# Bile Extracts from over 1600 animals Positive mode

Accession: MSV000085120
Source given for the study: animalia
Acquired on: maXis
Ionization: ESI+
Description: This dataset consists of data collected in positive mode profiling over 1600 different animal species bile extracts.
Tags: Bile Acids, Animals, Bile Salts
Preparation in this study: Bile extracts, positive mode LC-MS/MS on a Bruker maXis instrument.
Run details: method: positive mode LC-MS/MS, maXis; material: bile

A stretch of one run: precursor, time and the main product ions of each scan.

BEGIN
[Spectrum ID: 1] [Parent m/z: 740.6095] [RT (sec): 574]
| MZ | abundance |
| ----- | ----- |
| 146.979 | 4 |
| 226.949 | 4 |
| 270.975 | 5 |
| 341.267 | 4 |
| 421.231 | 7 |
| 672.492 | 6 |
| 672.624 | 100 |
| 673.628 | 48 |
| 674.563 | 5 |
| 674.623 | 16 |
END

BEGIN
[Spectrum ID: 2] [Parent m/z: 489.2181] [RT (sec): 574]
| MZ | abundance |
| ----- | ----- |
| 146.977 | 37 |
| 158.963 | 9 |
| 203.044 | 12 |
| 216.923 | 13 |
| 221.055 | 24 |
| 226.950 | 16 |
| 321.141 | 48 |
| 322.147 | 9 |
| 421.225 | 100 |
| 422.231 | 16 |
END

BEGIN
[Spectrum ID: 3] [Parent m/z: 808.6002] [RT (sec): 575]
| MZ | abundance |
| ----- | ----- |
| 146.979 | 10 |
| 184.072 | 12 |
| 216.917 | 7 |
| 421.234 | 13 |
| 672.508 | 5 |
| 672.623 | 100 |
| 673.626 | 49 |
| 674.632 | 7 |
END

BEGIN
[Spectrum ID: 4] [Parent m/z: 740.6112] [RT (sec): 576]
| MZ | abundance |
| ----- | ----- |
| 226.951 | 4 |
| 421.223 | 5 |
| 672.484 | 6 |
| 672.625 | 100 |
| 673.626 | 42 |
| 674.630 | 12 |
END

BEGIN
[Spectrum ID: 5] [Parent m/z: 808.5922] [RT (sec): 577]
| MZ | abundance |
| ----- | ----- |
| 146.980 | 6 |
| 184.068 | 8 |
| 421.221 | 8 |
| 672.625 | 100 |
| 673.492 | 5 |
| 673.629 | 43 |
| 674.621 | 9 |
| 674.640 | 11 |
END

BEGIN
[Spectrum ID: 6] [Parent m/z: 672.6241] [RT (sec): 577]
| MZ | abundance |
| ----- | ----- |
| 135.000 | 1 |
| 200.956 | 1 |
| 274.271 | 1 |
| 305.297 | 1 |
| 421.230 | 1 |
| 672.624 | 100 |
END

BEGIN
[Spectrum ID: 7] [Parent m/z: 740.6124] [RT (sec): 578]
| MZ | abundance |
| ----- | ----- |
| 421.230 | 4 |
| 672.624 | 100 |
| 673.625 | 40 |
| 674.639 | 12 |
END

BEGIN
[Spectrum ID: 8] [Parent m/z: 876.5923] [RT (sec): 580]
| MZ | abundance |
| ----- | ----- |
| 158.963 | 65 |
| 216.926 | 5 |
| 226.951 | 100 |
| 270.982 | 5 |
| 421.238 | 9 |
| 672.528 | 5 |
| 672.628 | 20 |
| 673.614 | 7 |
| 674.628 | 9 |
| 810.558 | 5 |
END

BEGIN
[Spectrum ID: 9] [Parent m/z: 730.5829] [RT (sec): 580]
| MZ | abundance |
| ----- | ----- |
| 184.072 | 14 |
| 270.975 | 10 |
| 421.194 | 7 |
| 421.227 | 23 |
| 660.624 | 12 |
| 661.644 | 8 |
| 672.521 | 18 |
| 672.630 | 100 |
| 673.634 | 46 |
| 674.641 | 7 |
END

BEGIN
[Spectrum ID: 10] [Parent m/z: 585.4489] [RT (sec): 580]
| MZ | abundance |
| ----- | ----- |
| 176.063 | 6 |
| 185.119 | 6 |
| 200.955 | 4 |
| 321.140 | 8 |
| 421.232 | 20 |
| 422.217 | 6 |
| 528.383 | 5 |
| 529.385 | 8 |
| 530.374 | 7 |
| 585.443 | 100 |
END

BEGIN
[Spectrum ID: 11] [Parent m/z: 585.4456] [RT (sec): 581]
| MZ | abundance |
| ----- | ----- |
| 187.093 | 5 |
| 321.094 | 5 |
| 321.143 | 8 |
| 322.124 | 4 |
| 333.165 | 4 |
| 421.224 | 30 |
| 422.233 | 7 |
| 529.363 | 4 |
| 529.390 | 5 |
| 585.446 | 100 |
END

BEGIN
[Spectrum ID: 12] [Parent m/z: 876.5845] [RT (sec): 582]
| MZ | abundance |
| ----- | ----- |
| 135.002 | 6 |
| 158.962 | 100 |
| 216.921 | 6 |
| 226.895 | 7 |
| 226.950 | 66 |
| 270.978 | 6 |
| 421.230 | 11 |
| 672.619 | 22 |
| 673.631 | 11 |
END

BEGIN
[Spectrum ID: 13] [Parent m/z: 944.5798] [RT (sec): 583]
| MZ | abundance |
| ----- | ----- |
| 158.932 | 4 |
| 158.964 | 36 |
| 226.951 | 100 |
| 227.953 | 5 |
| 294.932 | 8 |
| 672.623 | 11 |
| 673.642 | 7 |
END

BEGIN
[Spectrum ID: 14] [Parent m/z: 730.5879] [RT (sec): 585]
| MZ | abundance |
| ----- | ----- |
| 146.982 | 10 |
| 184.070 | 19 |
| 226.953 | 8 |
| 377.202 | 10 |
| 421.199 | 9 |
| 421.234 | 15 |
| 660.627 | 10 |
| 672.629 | 100 |
| 673.629 | 54 |
| 674.628 | 14 |
END

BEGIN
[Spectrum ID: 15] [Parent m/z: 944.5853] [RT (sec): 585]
| MZ | abundance |
| ----- | ----- |
| 158.961 | 26 |
| 216.923 | 4 |
| 226.951 | 100 |
| 672.622 | 10 |
| 673.634 | 6 |
END

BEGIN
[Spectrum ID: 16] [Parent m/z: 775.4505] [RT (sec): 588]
| MZ | abundance |
| ----- | ----- |
| 146.975 | 8 |
| 184.074 | 10 |
| 221.042 | 8 |
| 321.139 | 22 |
| 322.150 | 8 |
| 377.205 | 36 |
| 378.204 | 9 |
| 421.229 | 100 |
| 422.236 | 27 |
| 423.234 | 5 |
END

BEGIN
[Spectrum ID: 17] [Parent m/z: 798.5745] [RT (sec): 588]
| MZ | abundance |
| ----- | ----- |
| 184.071 | 25 |
| 200.949 | 9 |
| 226.948 | 13 |
| 270.974 | 7 |
| 421.225 | 21 |
| 422.250 | 6 |
| 672.621 | 100 |
| 673.631 | 43 |
| 674.646 | 10 |
| 796.508 | 6 |
END

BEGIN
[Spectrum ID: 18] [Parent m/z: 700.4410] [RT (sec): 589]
| MZ | abundance |
| ----- | ----- |
| 158.964 | 23 |
| 184.071 | 17 |
| 226.948 | 63 |
| 233.195 | 11 |
| 321.131 | 9 |
| 404.161 | 8 |
| 421.229 | 42 |
| 422.231 | 9 |
| 698.605 | 9 |
| 700.436 | 100 |
END

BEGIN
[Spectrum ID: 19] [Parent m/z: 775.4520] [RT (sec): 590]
| MZ | abundance |
| ----- | ----- |
| 146.985 | 5 |
| 184.073 | 12 |
| 216.921 | 10 |
| 226.947 | 10 |
| 270.974 | 6 |
| 321.140 | 17 |
| 377.204 | 38 |
| 378.197 | 8 |
| 421.231 | 100 |
| 422.238 | 24 |
END

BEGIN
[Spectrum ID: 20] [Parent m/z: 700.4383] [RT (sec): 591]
| MZ | abundance |
| ----- | ----- |
| 158.967 | 18 |
| 226.951 | 70 |
| 233.186 | 12 |
| 321.139 | 8 |
| 377.208 | 9 |
| 421.173 | 11 |
| 421.231 | 29 |
| 422.239 | 9 |
| 698.626 | 10 |
| 700.439 | 100 |
END

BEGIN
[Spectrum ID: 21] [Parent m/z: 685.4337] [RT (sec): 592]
| MZ | abundance |
| ----- | ----- |
| 421.228 | 1 |
| 685.433 | 100 |
END

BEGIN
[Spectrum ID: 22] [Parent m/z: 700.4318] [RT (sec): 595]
| MZ | abundance |
| ----- | ----- |
| 146.979 | 5 |
| 158.963 | 16 |
| 226.950 | 62 |
| 233.189 | 8 |
| 299.182 | 11 |
| 404.166 | 5 |
| 421.223 | 11 |
| 421.241 | 14 |
| 698.639 | 7 |
| 700.432 | 100 |
END

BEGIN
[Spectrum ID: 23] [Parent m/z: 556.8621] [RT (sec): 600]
| MZ | abundance |
| ----- | ----- |
| 146.979 | 6 |
| 158.963 | 20 |
| 216.851 | 4 |
| 216.924 | 22 |
| 221.055 | 7 |
| 226.949 | 45 |
| 321.148 | 20 |
| 421.100 | 5 |
| 421.228 | 100 |
| 422.235 | 18 |
END

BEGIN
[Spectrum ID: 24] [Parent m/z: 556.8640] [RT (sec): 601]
| MZ | abundance |
| ----- | ----- |
| 158.964 | 27 |
| 176.065 | 9 |
| 203.048 | 10 |
| 216.920 | 28 |
| 218.917 | 15 |
| 226.947 | 48 |
| 321.141 | 26 |
| 421.232 | 100 |
| 422.242 | 23 |
| 555.172 | 10 |
END

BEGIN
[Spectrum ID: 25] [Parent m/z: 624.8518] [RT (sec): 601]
| MZ | abundance |
| ----- | ----- |
| 158.964 | 16 |
| 216.922 | 26 |
| 218.915 | 7 |
| 226.953 | 32 |
| 421.228 | 63 |
| 422.234 | 13 |
| 540.013 | 7 |
| 621.883 | 6 |
| 622.029 | 100 |
| 623.036 | 32 |
END

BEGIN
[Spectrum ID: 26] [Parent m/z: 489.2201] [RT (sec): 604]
| MZ | abundance |
| ----- | ----- |
| 141.090 | 9 |
| 146.981 | 28 |
| 158.963 | 30 |
| 203.040 | 13 |
| 216.918 | 20 |
| 221.057 | 22 |
| 321.142 | 52 |
| 322.146 | 13 |
| 421.233 | 100 |
| 422.238 | 20 |
END

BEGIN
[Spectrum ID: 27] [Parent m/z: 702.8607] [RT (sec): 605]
| MZ | abundance |
| ----- | ----- |
| 158.964 | 20 |
| 184.069 | 5 |
| 226.902 | 5 |
| 226.952 | 100 |
| 294.931 | 7 |
| 421.223 | 13 |
| 422.236 | 6 |
| 430.907 | 5 |
| 442.369 | 4 |
END

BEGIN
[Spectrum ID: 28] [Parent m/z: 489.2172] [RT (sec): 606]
| MZ | abundance |
| ----- | ----- |
| 146.979 | 29 |
| 158.961 | 23 |
| 203.040 | 7 |
| 216.921 | 15 |
| 221.053 | 17 |
| 226.947 | 13 |
| 321.142 | 67 |
| 421.228 | 100 |
| 422.235 | 26 |
| 423.230 | 8 |
END

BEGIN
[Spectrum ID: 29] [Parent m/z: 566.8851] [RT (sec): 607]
| MZ | abundance |
| ----- | ----- |
| 135.002 | 8 |
| 158.909 | 6 |
| 158.963 | 76 |
| 221.055 | 7 |
| 226.949 | 100 |
| 236.231 | 5 |
| 284.293 | 7 |
| 294.916 | 5 |
| 421.196 | 11 |
| 421.237 | 6 |
END

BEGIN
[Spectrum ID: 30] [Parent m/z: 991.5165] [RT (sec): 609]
| MZ | abundance |
| ----- | ----- |
| 216.922 | 1 |
| 226.952 | 4 |
| 294.945 | 1 |
| 421.232 | 2 |
| 689.489 | 1 |
| 840.359 | 2 |
| 840.500 | 16 |
| 841.504 | 9 |
| 842.490 | 2 |
| 991.508 | 100 |
END

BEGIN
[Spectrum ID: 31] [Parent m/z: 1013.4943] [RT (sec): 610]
| MZ | abundance |
| ----- | ----- |
| 421.237 | 6 |
| 689.428 | 5 |
| 689.485 | 19 |
| 690.492 | 9 |
| 711.468 | 100 |
| 712.477 | 58 |
| 713.485 | 13 |
| 862.480 | 23 |
| 863.485 | 10 |
| 864.475 | 5 |
END

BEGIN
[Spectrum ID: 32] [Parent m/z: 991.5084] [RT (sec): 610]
| MZ | abundance |
| ----- | ----- |
| 421.225 | 2 |
| 689.481 | 1 |
| 840.356 | 2 |
| 840.500 | 16 |
| 841.378 | 1 |
| 841.511 | 13 |
| 842.473 | 3 |
| 842.513 | 3 |
| 843.516 | 1 |
| 991.511 | 100 |
END

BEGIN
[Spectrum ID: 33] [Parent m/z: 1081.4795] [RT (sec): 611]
| MZ | abundance |
| ----- | ----- |
| 226.954 | 22 |
| 321.150 | 12 |
| 421.233 | 100 |
| 422.239 | 19 |
| 711.464 | 76 |
| 712.457 | 21 |
| 863.433 | 11 |
| 884.446 | 42 |
| 884.474 | 42 |
| 885.461 | 28 |
END

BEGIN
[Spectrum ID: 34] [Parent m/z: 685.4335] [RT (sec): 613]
| MZ | abundance |
| ----- | ----- |
| 135.000 | 9 |
| 216.919 | 23 |
| 218.913 | 8 |
| 226.951 | 22 |
| 321.147 | 11 |
| 412.822 | 8 |
| 421.149 | 11 |
| 421.231 | 63 |
| 422.238 | 7 |
| 685.434 | 100 |
END

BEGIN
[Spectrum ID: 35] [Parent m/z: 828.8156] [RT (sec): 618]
| MZ | abundance |
| ----- | ----- |
| 216.923 | 24 |
| 226.921 | 13 |
| 226.950 | 100 |
| 352.880 | 15 |
| 362.927 | 26 |
| 420.880 | 29 |
| 421.231 | 57 |
| 422.213 | 21 |
| 430.912 | 17 |
| 488.863 | 16 |
END

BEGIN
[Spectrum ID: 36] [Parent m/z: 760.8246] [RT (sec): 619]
| MZ | abundance |
| ----- | ----- |
| 158.962 | 21 |
| 184.072 | 54 |
| 216.924 | 32 |
| 226.948 | 100 |
| 284.994 | 8 |
| 352.895 | 25 |
| 420.854 | 8 |
| 420.886 | 12 |
| 421.230 | 88 |
| 422.231 | 24 |
END

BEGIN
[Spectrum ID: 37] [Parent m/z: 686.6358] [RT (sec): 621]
| MZ | abundance |
| ----- | ----- |
| 134.999 | 12 |
| 200.945 | 10 |
| 216.909 | 10 |
| 226.952 | 7 |
| 321.148 | 15 |
| 355.072 | 8 |
| 421.229 | 34 |
| 617.496 | 20 |
| 618.498 | 8 |
| 686.633 | 100 |
END

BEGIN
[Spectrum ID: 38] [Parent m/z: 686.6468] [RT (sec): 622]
| MZ | abundance |
| ----- | ----- |
| 216.918 | 9 |
| 225.035 | 8 |
| 226.952 | 13 |
| 239.093 | 14 |
| 359.018 | 15 |
| 421.174 | 8 |
| 421.233 | 30 |
| 422.221 | 10 |
| 617.502 | 20 |
| 686.644 | 100 |
END

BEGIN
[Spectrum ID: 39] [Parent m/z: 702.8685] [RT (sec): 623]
| MZ | abundance |
| ----- | ----- |
| 158.960 | 17 |
| 184.072 | 7 |
| 226.949 | 100 |
| 321.142 | 7 |
| 362.926 | 8 |
| 377.211 | 4 |
| 421.229 | 16 |
| 422.233 | 5 |
END

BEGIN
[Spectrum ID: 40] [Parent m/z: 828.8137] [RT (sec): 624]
| MZ | abundance |
| ----- | ----- |
| 216.921 | 19 |
| 226.950 | 100 |
| 294.934 | 17 |
| 352.895 | 15 |
| 362.931 | 18 |
| 420.890 | 25 |
| 421.228 | 49 |
| 422.236 | 17 |
| 422.879 | 10 |
| 430.899 | 23 |
END

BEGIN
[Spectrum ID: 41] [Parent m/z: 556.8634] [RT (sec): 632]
| MZ | abundance |
| ----- | ----- |
| 146.985 | 6 |
| 158.962 | 7 |
| 216.923 | 34 |
| 218.914 | 6 |
| 226.950 | 24 |
| 321.135 | 18 |
| 322.150 | 7 |
| 421.146 | 11 |
| 421.233 | 100 |
| 422.230 | 22 |
END

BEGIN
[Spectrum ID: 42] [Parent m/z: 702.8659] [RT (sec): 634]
| MZ | abundance |
| ----- | ----- |
| 158.965 | 39 |
| 184.071 | 5 |
| 226.950 | 100 |
| 291.279 | 6 |
| 321.144 | 7 |
| 362.908 | 6 |
| 377.214 | 9 |
| 421.238 | 9 |
| 422.231 | 10 |
| 442.372 | 6 |
END

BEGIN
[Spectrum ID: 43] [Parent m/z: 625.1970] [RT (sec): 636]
| MZ | abundance |
| ----- | ----- |
| 158.962 | 29 |
| 200.953 | 17 |
| 216.918 | 40 |
| 218.919 | 15 |
| 226.951 | 55 |
| 321.146 | 20 |
| 421.231 | 100 |
| 422.235 | 18 |
| 622.033 | 85 |
| 623.046 | 15 |
END

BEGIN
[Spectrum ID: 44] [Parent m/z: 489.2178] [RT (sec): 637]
| MZ | abundance |
| ----- | ----- |
| 146.979 | 25 |
| 158.959 | 12 |
| 203.044 | 7 |
| 216.925 | 10 |
| 221.048 | 12 |
| 226.943 | 5 |
| 321.089 | 7 |
| 321.140 | 64 |
| 421.229 | 100 |
| 422.231 | 27 |
END

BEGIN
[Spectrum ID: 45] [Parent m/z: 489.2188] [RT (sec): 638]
| MZ | abundance |
| ----- | ----- |
| 146.978 | 21 |
| 158.961 | 12 |
| 203.031 | 5 |
| 216.924 | 9 |
| 221.048 | 13 |
| 226.946 | 6 |
| 321.144 | 45 |
| 322.149 | 8 |
| 421.229 | 100 |
| 422.231 | 20 |
END

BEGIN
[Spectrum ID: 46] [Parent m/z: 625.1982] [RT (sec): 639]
| MZ | abundance |
| ----- | ----- |
| 158.961 | 22 |
| 216.925 | 19 |
| 218.923 | 9 |
| 226.948 | 24 |
| 321.142 | 23 |
| 421.231 | 100 |
| 422.229 | 20 |
| 540.010 | 13 |
| 622.023 | 64 |
| 623.036 | 16 |
END

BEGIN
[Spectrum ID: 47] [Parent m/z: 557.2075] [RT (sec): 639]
| MZ | abundance |
| ----- | ----- |
| 146.978 | 21 |
| 158.967 | 20 |
| 216.921 | 17 |
| 221.050 | 12 |
| 226.952 | 17 |
| 321.146 | 34 |
| 322.128 | 8 |
| 421.232 | 100 |
| 422.233 | 21 |
| 423.253 | 6 |
END

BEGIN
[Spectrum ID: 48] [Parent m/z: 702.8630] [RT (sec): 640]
| MZ | abundance |
| ----- | ----- |
| 158.962 | 17 |
| 226.952 | 100 |
| 227.948 | 4 |
| 294.931 | 9 |
| 362.927 | 7 |
| 377.179 | 5 |
| 421.224 | 12 |
| 442.357 | 4 |
END

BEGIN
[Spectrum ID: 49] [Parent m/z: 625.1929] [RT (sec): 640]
| MZ | abundance |
| ----- | ----- |
| 146.979 | 9 |
| 158.964 | 35 |
| 216.921 | 24 |
| 226.952 | 40 |
| 321.140 | 29 |
| 421.233 | 100 |
| 422.245 | 17 |
| 540.006 | 10 |
| 622.028 | 51 |
| 623.019 | 23 |
END

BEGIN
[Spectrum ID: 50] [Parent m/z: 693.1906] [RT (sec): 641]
| MZ | abundance |
| ----- | ----- |
| 146.979 | 10 |
| 158.965 | 28 |
| 216.921 | 40 |
| 218.915 | 10 |
| 226.950 | 55 |
| 311.294 | 8 |
| 321.145 | 14 |
| 421.165 | 14 |
| 421.230 | 100 |
| 422.235 | 34 |
END

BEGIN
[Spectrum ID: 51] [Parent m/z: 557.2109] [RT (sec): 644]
| MZ | abundance |
| ----- | ----- |
| 146.981 | 27 |
| 158.962 | 17 |
| 221.052 | 22 |
| 226.926 | 12 |
| 226.950 | 30 |
| 321.145 | 49 |
| 421.146 | 9 |
| 421.233 | 100 |
| 422.233 | 30 |
| 423.245 | 7 |
END

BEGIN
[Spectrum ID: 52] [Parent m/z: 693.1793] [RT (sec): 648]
| MZ | abundance |
| ----- | ----- |
| 135.002 | 7 |
| 146.981 | 9 |
| 176.066 | 8 |
| 216.923 | 18 |
| 226.949 | 39 |
| 311.281 | 5 |
| 321.134 | 17 |
| 421.169 | 14 |
| 421.227 | 100 |
| 422.229 | 31 |
END

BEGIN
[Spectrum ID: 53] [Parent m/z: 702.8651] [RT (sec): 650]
| MZ | abundance |
| ----- | ----- |
| 158.960 | 16 |
| 226.950 | 100 |
| 321.145 | 5 |
| 362.923 | 7 |
| 421.171 | 7 |
| 421.221 | 12 |
END

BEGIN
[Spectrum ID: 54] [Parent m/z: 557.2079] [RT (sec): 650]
| MZ | abundance |
| ----- | ----- |
| 134.999 | 5 |
| 146.980 | 20 |
| 158.963 | 12 |
| 216.915 | 12 |
| 221.052 | 9 |
| 226.950 | 11 |
| 321.142 | 41 |
| 322.148 | 8 |
| 421.231 | 100 |
| 422.227 | 16 |
END

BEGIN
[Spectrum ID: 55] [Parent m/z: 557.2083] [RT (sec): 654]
| MZ | abundance |
| ----- | ----- |
| 134.999 | 10 |
| 146.978 | 25 |
| 158.959 | 11 |
| 216.920 | 14 |
| 221.051 | 12 |
| 226.952 | 11 |
| 321.145 | 44 |
| 421.145 | 8 |
| 421.231 | 100 |
| 422.237 | 30 |
END

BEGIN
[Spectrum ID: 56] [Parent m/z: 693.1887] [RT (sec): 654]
| MZ | abundance |
| ----- | ----- |
| 146.976 | 8 |
| 158.965 | 22 |
| 216.922 | 9 |
| 226.952 | 26 |
| 284.991 | 5 |
| 294.938 | 5 |
| 299.190 | 7 |
| 321.140 | 15 |
| 421.226 | 100 |
| 422.222 | 13 |
END

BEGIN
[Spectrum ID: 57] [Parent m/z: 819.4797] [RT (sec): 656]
| MZ | abundance |
| ----- | ----- |
| 146.980 | 4 |
| 321.140 | 15 |
| 421.231 | 100 |
| 422.234 | 20 |
END

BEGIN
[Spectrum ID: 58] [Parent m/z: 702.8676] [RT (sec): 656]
| MZ | abundance |
| ----- | ----- |
| 158.965 | 43 |
| 226.951 | 100 |
| 294.939 | 7 |
| 321.143 | 5 |
| 362.912 | 6 |
| 421.226 | 13 |
| 422.236 | 4 |
END

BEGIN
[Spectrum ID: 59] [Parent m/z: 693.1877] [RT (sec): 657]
| MZ | abundance |
| ----- | ----- |
| 135.002 | 9 |
| 158.963 | 9 |
| 216.919 | 14 |
| 226.951 | 23 |
| 293.197 | 5 |
| 321.101 | 6 |
| 321.142 | 10 |
| 421.140 | 4 |
| 421.231 | 100 |
| 422.240 | 18 |
END

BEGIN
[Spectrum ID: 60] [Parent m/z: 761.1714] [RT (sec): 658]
| MZ | abundance |
| ----- | ----- |
| 135.005 | 8 |
| 158.962 | 27 |
| 184.047 | 13 |
| 184.070 | 52 |
| 216.921 | 13 |
| 226.946 | 55 |
| 321.148 | 18 |
| 420.887 | 10 |
| 421.233 | 100 |
| 422.228 | 24 |
END

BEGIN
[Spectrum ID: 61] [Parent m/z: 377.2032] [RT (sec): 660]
| MZ | abundance |
| ----- | ----- |
| 141.089 | 20 |
| 146.980 | 33 |
| 175.034 | 8 |
| 176.060 | 16 |
| 221.051 | 50 |
| 277.081 | 12 |
| 277.116 | 47 |
| 278.117 | 14 |
| 321.140 | 44 |
| 377.202 | 100 |
END

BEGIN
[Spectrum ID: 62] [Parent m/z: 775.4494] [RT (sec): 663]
| MZ | abundance |
| ----- | ----- |
| 146.979 | 6 |
| 221.041 | 6 |
| 277.119 | 5 |
| 298.031 | 7 |
| 321.139 | 13 |
| 377.204 | 38 |
| 378.206 | 11 |
| 421.181 | 16 |
| 421.232 | 100 |
| 422.229 | 21 |
END

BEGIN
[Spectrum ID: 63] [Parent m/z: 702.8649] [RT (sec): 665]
| MZ | abundance |
| ----- | ----- |
| 158.963 | 18 |
| 226.948 | 100 |
| 227.952 | 7 |
| 294.932 | 4 |
| 321.137 | 4 |
| 362.922 | 14 |
| 377.190 | 6 |
| 421.230 | 19 |
| 422.231 | 10 |
END

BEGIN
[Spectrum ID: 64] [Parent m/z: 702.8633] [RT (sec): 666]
| MZ | abundance |
| ----- | ----- |
| 158.963 | 28 |
| 226.948 | 100 |
| 227.955 | 6 |
| 294.941 | 8 |
| 302.243 | 8 |
| 321.151 | 9 |
| 378.160 | 5 |
| 421.230 | 24 |
| 422.233 | 8 |
| 430.914 | 7 |
END

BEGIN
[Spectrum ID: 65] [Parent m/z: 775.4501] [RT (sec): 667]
| MZ | abundance |
| ----- | ----- |
| 146.980 | 4 |
| 226.950 | 5 |
| 321.141 | 27 |
| 322.152 | 4 |
| 377.141 | 5 |
| 377.202 | 33 |
| 378.212 | 8 |
| 421.158 | 7 |
| 421.228 | 100 |
| 422.232 | 14 |
END

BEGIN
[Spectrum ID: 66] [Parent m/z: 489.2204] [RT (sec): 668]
| MZ | abundance |
| ----- | ----- |
| 146.979 | 26 |
| 203.043 | 9 |
| 221.054 | 22 |
| 321.143 | 51 |
| 322.155 | 5 |
| 421.130 | 5 |
| 421.231 | 100 |
| 422.236 | 19 |
END

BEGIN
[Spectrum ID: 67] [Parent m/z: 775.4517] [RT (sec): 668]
| MZ | abundance |
| ----- | ----- |
| 146.981 | 4 |
| 176.063 | 5 |
| 184.075 | 4 |
| 226.958 | 5 |
| 321.142 | 16 |
| 322.143 | 6 |
| 377.203 | 21 |
| 378.214 | 11 |
| 421.233 | 100 |
| 422.232 | 12 |
END

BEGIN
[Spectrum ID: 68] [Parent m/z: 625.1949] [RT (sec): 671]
| MZ | abundance |
| ----- | ----- |
| 146.976 | 12 |
| 158.962 | 21 |
| 216.922 | 13 |
| 226.945 | 13 |
| 321.142 | 23 |
| 421.226 | 100 |
| 422.234 | 14 |
| 539.997 | 19 |
| 622.030 | 49 |
| 623.025 | 17 |
END

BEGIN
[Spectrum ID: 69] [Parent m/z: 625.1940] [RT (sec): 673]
| MZ | abundance |
| ----- | ----- |
| 226.950 | 20 |
| 268.297 | 16 |
| 321.128 | 26 |
| 421.160 | 13 |
| 421.233 | 100 |
| 422.232 | 20 |
| 540.003 | 14 |
| 621.967 | 13 |
| 622.033 | 49 |
| 623.032 | 28 |
END

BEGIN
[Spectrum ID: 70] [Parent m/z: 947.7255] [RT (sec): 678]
| MZ | abundance |
| ----- | ----- |
| 226.943 | 9 |
| 421.225 | 15 |
| 597.457 | 10 |
| 877.714 | 8 |
| 879.560 | 18 |
| 879.748 | 100 |
| 880.746 | 81 |
| 881.753 | 31 |
| 945.668 | 12 |
| 945.735 | 10 |
END

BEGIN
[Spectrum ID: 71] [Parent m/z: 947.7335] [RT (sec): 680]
| MZ | abundance |
| ----- | ----- |
| 226.953 | 10 |
| 421.241 | 15 |
| 575.483 | 8 |
| 597.481 | 16 |
| 600.492 | 8 |
| 623.489 | 8 |
| 879.742 | 100 |
| 880.750 | 67 |
| 881.755 | 24 |
| 945.721 | 13 |
END

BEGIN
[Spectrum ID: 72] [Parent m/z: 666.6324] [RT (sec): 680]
| MZ | abundance |
| ----- | ----- |
| 135.000 | 12 |
| 158.965 | 7 |
| 226.948 | 10 |
| 267.152 | 10 |
| 311.292 | 100 |
| 312.297 | 37 |
| 421.209 | 9 |
| 421.237 | 17 |
| 422.230 | 12 |
| 666.633 | 18 |
END

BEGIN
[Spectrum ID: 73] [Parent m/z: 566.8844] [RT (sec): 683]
| MZ | abundance |
| ----- | ----- |
| 139.111 | 6 |
| 158.964 | 37 |
| 160.041 | 5 |
| 168.139 | 7 |
| 226.952 | 100 |
| 296.996 | 5 |
| 321.143 | 11 |
| 360.257 | 13 |
| 421.237 | 16 |
END

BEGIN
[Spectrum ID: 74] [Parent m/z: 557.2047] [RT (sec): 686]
| MZ | abundance |
| ----- | ----- |
| 146.981 | 19 |
| 203.046 | 8 |
| 221.059 | 12 |
| 321.045 | 7 |
| 321.135 | 60 |
| 421.149 | 8 |
| 421.231 | 100 |
| 422.195 | 7 |
| 422.233 | 15 |
| 423.248 | 10 |
END

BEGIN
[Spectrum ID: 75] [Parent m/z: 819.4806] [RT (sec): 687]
| MZ | abundance |
| ----- | ----- |
| 321.142 | 15 |
| 421.231 | 100 |
| 422.234 | 20 |
END

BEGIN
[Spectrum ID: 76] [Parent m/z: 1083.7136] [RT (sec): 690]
| MZ | abundance |
| ----- | ----- |
| 158.962 | 68 |
| 226.951 | 100 |
| 227.949 | 5 |
| 270.980 | 11 |
| 421.171 | 7 |
| 421.243 | 12 |
| 474.944 | 4 |
| 879.750 | 18 |
| 882.775 | 4 |
END

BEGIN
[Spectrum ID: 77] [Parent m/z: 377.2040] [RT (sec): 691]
| MZ | abundance |
| ----- | ----- |
| 120.968 | 9 |
| 146.963 | 16 |
| 146.980 | 23 |
| 203.042 | 17 |
| 221.052 | 29 |
| 222.064 | 7 |
| 277.116 | 52 |
| 321.137 | 36 |
| 374.374 | 6 |
| 377.202 | 100 |
END

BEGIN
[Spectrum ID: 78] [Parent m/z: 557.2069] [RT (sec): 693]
| MZ | abundance |
| ----- | ----- |
| 146.978 | 10 |
| 147.979 | 6 |
| 199.129 | 5 |
| 221.052 | 12 |
| 321.140 | 32 |
| 322.147 | 9 |
| 421.229 | 100 |
| 422.203 | 8 |
| 422.237 | 17 |
| 423.239 | 6 |
END

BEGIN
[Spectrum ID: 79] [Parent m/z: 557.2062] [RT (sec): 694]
| MZ | abundance |
| ----- | ----- |
| 146.976 | 26 |
| 158.965 | 6 |
| 203.043 | 8 |
| 221.054 | 16 |
| 321.090 | 10 |
| 321.141 | 29 |
| 322.140 | 9 |
| 421.230 | 100 |
| 422.235 | 29 |
| 423.224 | 6 |
END

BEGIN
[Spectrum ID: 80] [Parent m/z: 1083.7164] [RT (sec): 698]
| MZ | abundance |
| ----- | ----- |
| 158.965 | 57 |
| 226.949 | 100 |
| 421.226 | 23 |
| 422.243 | 5 |
| 746.898 | 5 |
| 879.712 | 9 |
| 879.751 | 14 |
| 880.699 | 6 |
END

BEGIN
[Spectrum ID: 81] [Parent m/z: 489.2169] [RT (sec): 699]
| MZ | abundance |
| ----- | ----- |
| 146.978 | 14 |
| 203.045 | 16 |
| 221.058 | 22 |
| 321.082 | 6 |
| 321.141 | 52 |
| 322.147 | 5 |
| 421.150 | 7 |
| 421.231 | 100 |
| 422.236 | 22 |
| 423.240 | 5 |
END

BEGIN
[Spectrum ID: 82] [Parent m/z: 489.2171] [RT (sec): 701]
| MZ | abundance |
| ----- | ----- |
| 146.980 | 18 |
| 203.043 | 10 |
| 221.055 | 12 |
| 321.140 | 36 |
| 322.155 | 5 |
| 421.132 | 5 |
| 421.232 | 100 |
| 422.232 | 22 |
END

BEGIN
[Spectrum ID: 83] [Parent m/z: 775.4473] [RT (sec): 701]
| MZ | abundance |
| ----- | ----- |
| 146.980 | 5 |
| 184.069 | 7 |
| 221.053 | 6 |
| 226.947 | 5 |
| 277.126 | 5 |
| 321.141 | 21 |
| 377.201 | 35 |
| 378.207 | 6 |
| 421.233 | 100 |
| 422.237 | 24 |
END

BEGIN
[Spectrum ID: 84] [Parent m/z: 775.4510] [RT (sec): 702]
| MZ | abundance |
| ----- | ----- |
| 146.982 | 5 |
| 184.075 | 7 |
| 226.954 | 6 |
| 321.110 | 8 |
| 321.145 | 11 |
| 377.203 | 44 |
| 378.207 | 7 |
| 421.141 | 9 |
| 421.231 | 100 |
| 422.233 | 20 |
END

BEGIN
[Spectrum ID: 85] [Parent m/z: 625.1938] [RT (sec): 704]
| MZ | abundance |
| ----- | ----- |
| 146.975 | 11 |
| 158.961 | 11 |
| 226.951 | 7 |
| 321.140 | 15 |
| 421.228 | 100 |
| 422.222 | 16 |
| 422.250 | 15 |
| 558.035 | 8 |
| 622.031 | 40 |
| 623.028 | 18 |
END

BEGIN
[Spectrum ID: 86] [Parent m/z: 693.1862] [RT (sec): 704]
| MZ | abundance |
| ----- | ----- |
| 135.002 | 8 |
| 146.976 | 12 |
| 158.961 | 12 |
| 184.073 | 6 |
| 226.949 | 6 |
| 299.175 | 7 |
| 321.136 | 23 |
| 421.168 | 14 |
| 421.232 | 100 |
| 422.236 | 15 |
END

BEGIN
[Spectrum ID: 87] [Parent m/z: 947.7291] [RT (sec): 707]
| MZ | abundance |
| ----- | ----- |
| 134.998 | 12 |
| 597.473 | 11 |
| 599.469 | 9 |
| 878.714 | 12 |
| 879.635 | 24 |
| 879.745 | 100 |
| 880.741 | 80 |
| 881.745 | 35 |
| 945.628 | 10 |
| 945.731 | 14 |
END

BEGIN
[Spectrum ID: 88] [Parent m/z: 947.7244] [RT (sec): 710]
| MZ | abundance |
| ----- | ----- |
| 421.230 | 14 |
| 877.721 | 14 |
| 879.586 | 11 |
| 879.734 | 100 |
| 880.670 | 28 |
| 880.755 | 50 |
| 881.735 | 22 |
| 881.756 | 23 |
| 945.569 | 12 |
| 945.721 | 18 |
END

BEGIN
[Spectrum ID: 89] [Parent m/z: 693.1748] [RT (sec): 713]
| MZ | abundance |
| ----- | ----- |
| 146.978 | 15 |
| 158.968 | 19 |
| 293.166 | 8 |
| 295.153 | 9 |
| 299.182 | 12 |
| 321.143 | 14 |
| 421.159 | 11 |
| 421.231 | 100 |
| 422.212 | 21 |
| 422.245 | 16 |
END

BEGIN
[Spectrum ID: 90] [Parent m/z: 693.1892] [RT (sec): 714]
| MZ | abundance |
| ----- | ----- |
| 134.996 | 6 |
| 200.949 | 6 |
| 226.949 | 20 |
| 321.142 | 15 |
| 356.077 | 4 |
| 421.149 | 14 |
| 421.231 | 100 |
| 422.217 | 12 |
| 423.243 | 5 |
| 689.575 | 5 |
END

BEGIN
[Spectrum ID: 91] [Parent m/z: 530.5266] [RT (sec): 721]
| MZ | abundance |
| ----- | ----- |
| 128.139 | 4 |
| 135.000 | 4 |
| 158.965 | 6 |
| 191.026 | 4 |
| 193.041 | 4 |
| 278.289 | 4 |
| 311.989 | 4 |
| 325.231 | 4 |
| 421.225 | 7 |
| 530.528 | 100 |
END

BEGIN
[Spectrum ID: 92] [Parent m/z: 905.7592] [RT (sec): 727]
| MZ | abundance |
| ----- | ----- |
| 146.982 | 14 |
| 158.956 | 16 |
| 200.949 | 15 |
| 216.927 | 23 |
| 226.951 | 100 |
| 294.940 | 19 |
| 362.927 | 44 |
| 421.222 | 18 |
| 430.911 | 31 |
| 905.770 | 42 |
END

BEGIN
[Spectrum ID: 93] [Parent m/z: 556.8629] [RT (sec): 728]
| MZ | abundance |
| ----- | ----- |
| 146.979 | 14 |
| 158.963 | 26 |
| 216.918 | 53 |
| 218.919 | 16 |
| 226.951 | 73 |
| 321.142 | 19 |
| 322.144 | 15 |
| 421.228 | 100 |
| 422.239 | 37 |
| 423.240 | 11 |
END

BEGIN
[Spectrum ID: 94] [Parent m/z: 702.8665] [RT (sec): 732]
| MZ | abundance |
| ----- | ----- |
| 158.962 | 18 |
| 184.071 | 17 |
| 226.949 | 100 |
| 294.935 | 4 |
| 362.919 | 10 |
| 430.912 | 5 |
END

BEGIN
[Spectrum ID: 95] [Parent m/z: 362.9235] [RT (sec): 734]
| MZ | abundance |
| ----- | ----- |
| 158.930 | 12 |
| 158.963 | 100 |
| 190.087 | 6 |
| 226.951 | 33 |
END

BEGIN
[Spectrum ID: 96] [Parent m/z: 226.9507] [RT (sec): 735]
| MZ | abundance |
| ----- | ----- |
| 132.949 | 6 |
| 144.987 | 18 |
| 160.083 | 6 |
| 162.993 | 100 |
| 164.990 | 44 |
| 172.086 | 6 |
| 172.992 | 6 |
| 174.126 | 6 |
| 186.010 | 6 |
END

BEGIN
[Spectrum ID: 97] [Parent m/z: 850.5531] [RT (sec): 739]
| MZ | abundance |
| ----- | ----- |
| 146.981 | 100 |
| 226.951 | 99 |
| 577.532 | 30 |
| 599.506 | 31 |
| 600.500 | 26 |
| 723.486 | 72 |
| 724.501 | 30 |
| 782.474 | 17 |
| 782.569 | 92 |
| 783.557 | 48 |
END

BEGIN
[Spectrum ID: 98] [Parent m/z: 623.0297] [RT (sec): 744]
| MZ | abundance |
| ----- | ----- |
| 331.952 | 23 |
| 393.970 | 30 |
| 413.972 | 16 |
| 415.975 | 22 |
| 455.987 | 20 |
| 475.998 | 22 |
| 477.988 | 49 |
| 540.003 | 100 |
| 558.017 | 35 |
| 623.033 | 97 |
END

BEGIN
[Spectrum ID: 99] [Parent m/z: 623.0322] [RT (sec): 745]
| MZ | abundance |
| ----- | ----- |
| 393.969 | 23 |
| 413.974 | 14 |
| 415.974 | 13 |
| 455.980 | 16 |
| 475.993 | 23 |
| 477.984 | 33 |
| 540.007 | 93 |
| 541.014 | 10 |
| 558.016 | 32 |
| 623.030 | 100 |
END

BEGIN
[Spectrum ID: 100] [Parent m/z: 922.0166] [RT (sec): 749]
| MZ | abundance |
| ----- | ----- |
| 238.130 | 4 |
| 284.926 | 5 |
| 301.137 | 13 |
| 304.910 | 4 |
| 643.999 | 9 |
| 693.797 | 4 |
| 737.200 | 5 |
| 922.018 | 100 |
END
